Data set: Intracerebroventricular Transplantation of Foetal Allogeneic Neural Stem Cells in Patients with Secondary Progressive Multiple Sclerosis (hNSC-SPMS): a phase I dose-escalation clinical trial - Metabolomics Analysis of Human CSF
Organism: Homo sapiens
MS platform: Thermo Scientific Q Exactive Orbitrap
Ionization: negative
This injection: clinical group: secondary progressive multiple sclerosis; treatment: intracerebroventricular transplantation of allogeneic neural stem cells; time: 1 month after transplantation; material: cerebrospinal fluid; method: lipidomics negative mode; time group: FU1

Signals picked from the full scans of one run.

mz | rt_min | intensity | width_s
226.1560 | 0.05 | 8.7e3 | 3
198.0879 | 0.05 | 7.7e3 | 3
167.1181 | 0.06 | 1.0e4 | 7
298.1775 | 0.06 | 7.7e3 | 7
291.1831 | 0.07 | 8.9e3 | 5
226.0287 | 0.07 | 7.8e3 | 2
172.0618 | 0.07 | 7.5e3 | 3
316.1782 | 0.07 | 7.2e3 | 4
148.0870 | 0.07 | 7.0e3 | 5
149.0459 | 0.07 | 6.8e3 | 4
211.1336 | 0.08 | 7.1e3 | 3
345.0351 | 0.08 | 7.0e3 | 3
135.0188 | 0.08 | 6.6e3 | 3
308.1983 | 0.09 | 9.5e3 | 3
194.1180 | 0.09 | 9.3e3 | 5
146.0237 | 0.09 | 7.0e3 | 2
300.1467 | 0.10 | 6.6e3 | 2
210.1325 | 0.10 | 8.1e3 | 2
159.1017 | 0.10 | 7.0e3 | 4
161.9127 | 0.10 | 6.1e3 | 3
304.1780 | 0.11 | 6.6e3 | 3
285.1464 | 0.11 | 6.6e3 | 3
201.1240 | 0.11 | 1.0e4 | 2
374.0458 | 0.11 | 9.0e3 | 6
294.1463 | 0.11 | 8.5e3 | 3
320.1981 | 0.11 | 7.4e3 | 2
232.1553 | 0.12 | 8.6e3 | 5
284.1516 | 0.12 | 7.1e3 | 2
134.0460 | 0.12 | 6.9e3 | 4
372.0661 | 0.13 | 9.3e3 | 5
244.1554 | 0.13 | 8.8e3 | 2
207.0771 | 0.13 | 8.1e3 | 3
164.0457 | 0.13 | 7.9e3 | 2
327.1929 | 0.13 | 8.6e3 | 5
135.0440 | 0.14 | 8.8e3 | 3
350.9015 | 0.19 | 1.1e5 | 5
128.0342 | 0.19 | 9.5e4 | 6
286.7724 | 0.22 | 1.0e5 | 6
645.1318 | 0.22 | 8.6e4 | 7
508.7113 | 0.24 | 1.1e5 | 5
398.9901 | 0.24 | 9.1e4 | 6
436.8022 | 0.26 | 1.2e5 | 8
370.9452 | 0.26 | 1.2e5 | 6
576.6806 | 0.26 | 1.2e5 | 5
606.6021 | 0.26 | 1.2e5 | 5
630.6453 | 0.26 | 1.1e5 | 5
282.7783 | 0.26 | 1.1e5 | 6
390.7971 | 0.26 | 1.1e5 | 6
644.5925 | 0.26 | 1.1e5 | 5
330.8414 | 0.26 | 1.1e5 | 5
712.6493 | 0.26 | 1.0e5 | 5
456.7690 | 0.26 | 9.8e4 | 6
636.7214 | 0.26 | 9.3e4 | 8
400.9414 | 0.26 | 9.2e4 | 6
316.9870 | 0.26 | 9.1e4 | 5
602.5815 | 0.26 | 7.8e4 | 5
412.8444 | 0.28 | 1.2e5 | 8
536.7752 | 0.28 | 1.2e5 | 6
474.9963 | 0.28 | 1.2e5 | 8
714.6470 | 0.28 | 1.2e5 | 5
676.7384 | 0.28 | 1.2e5 | 6
530.7591 | 0.28 | 1.1e5 | 6
332.8386 | 0.28 | 1.1e5 | 6
710.7346 | 0.28 | 1.1e5 | 6
690.6022 | 0.28 | 1.1e5 | 5
762.7354 | 0.28 | 1.1e5 | 6
738.6909 | 0.28 | 1.1e5 | 6
796.6492 | 0.28 | 1.1e5 | 5
450.9515 | 0.28 | 1.0e5 | 6
570.6894 | 0.28 | 1.0e5 | 5
424.9863 | 0.28 | 1.0e5 | 8
516.7250 | 0.28 | 1.0e5 | 5
818.7799 | 0.28 | 9.8e4 | 5
518.9176 | 0.28 | 9.1e4 | 9
554.8285 | 0.28 | 8.8e4 | 6
446.7590 | 0.28 | 8.7e4 | 5
588.9423 | 0.28 | 8.2e4 | 10
572.1127 | 0.28 | 7.8e4 | 7
728.9037 | 0.28 | 7.6e4 | 6
700.7821 | 0.30 | 1.2e5 | 8
818.6972 | 0.30 | 1.2e5 | 5
602.8925 | 0.30 | 1.2e5 | 9
540.7696 | 0.30 | 1.2e5 | 8
266.9635 | 0.30 | 9.6e4 | 12
842.7413 | 0.30 | 9.5e4 | 6
239.0772 | 0.30 | 9.3e4 | 13
600.8953 | 0.30 | 9.3e4 | 8
449.0306 | 0.30 | 8.9e4 | 10
430.9696 | 0.30 | 8.5e4 | 11
588.8590 | 0.32 | 1.1e5 | 9
520.8053 | 0.32 | 1.1e5 | 5
389.0096 | 0.32 | 1.0e5 | 8
460.8484 | 0.32 | 9.8e4 | 9
774.9960 | 0.34 | 1.2e5 | 5
460.9586 | 0.34 | 1.2e5 | 10
648.9847 | 0.34 | 1.2e5 | 5
385.0087 | 0.34 | 1.2e5 | 5
706.8598 | 0.34 | 1.2e5 | 6
732.9013 | 0.34 | 1.1e5 | 5
391.0720 | 0.34 | 1.1e5 | 10
